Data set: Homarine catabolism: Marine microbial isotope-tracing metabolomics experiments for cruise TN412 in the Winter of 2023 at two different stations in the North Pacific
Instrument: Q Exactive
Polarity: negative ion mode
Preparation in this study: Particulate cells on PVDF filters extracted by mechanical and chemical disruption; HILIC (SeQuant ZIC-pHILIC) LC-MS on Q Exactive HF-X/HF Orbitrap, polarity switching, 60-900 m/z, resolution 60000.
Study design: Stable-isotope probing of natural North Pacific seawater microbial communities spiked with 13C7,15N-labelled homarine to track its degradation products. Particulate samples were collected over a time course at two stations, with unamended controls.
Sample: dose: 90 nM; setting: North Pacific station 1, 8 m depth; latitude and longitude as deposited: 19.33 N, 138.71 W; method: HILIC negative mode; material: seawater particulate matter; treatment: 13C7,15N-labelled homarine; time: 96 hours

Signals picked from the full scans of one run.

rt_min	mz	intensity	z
0.08	82.953	2.3e5	-
0.08	148.015	1.2e5	-
0.08	169.051	8.1e4	-
0.09	99.008	7.8e4	-
0.16	114.935	9.6e4	-
0.17	316.922	8.3e4	-
0.17	61.027	7.2e4	-
0.17	215.010	3.7e4	-
0.19	231.944	8.3e4	-
0.19	401.899	6.4e4	-
0.21	209.949	1.1e5	-
0.22	118.040	7.4e4	-
0.22	212.132	5.2e4	-
0.27	336.328	8.9e4	-
0.33	273.918	4.8e4	-
0.33	252.930	4.2e4	-
0.38	89.023	5.0e4	-
0.40	81.045	2.5e5	-
0.40	145.051	1.8e5	-
0.40	136.051	1.8e5	-
0.40	105.045	1.7e5	-
0.40	121.051	1.7e5	-
0.40	120.056	1.6e5	-
0.40	65.997	1.4e5	-
0.40	163.062	1.3e5	-
0.40	134.035	1.3e5	-
0.40	124.051	1.3e5	-
0.40	122.035	1.3e5	-
0.40	138.066	1.3e5	-
0.40	150.067	1.2e5	-
0.40	147.067	1.1e5	-
0.40	110.035	1.1e5	-
0.40	133.051	1.1e5	-
0.40	131.035	1.0e5	-
0.40	108.019	9.3e4	-
0.40	177.078	8.8e4	-
0.40	159.067	8.4e4	-
0.40	175.062	8.3e4	-
0.40	186.078	8.3e4	-
0.40	96.056	7.6e4	-
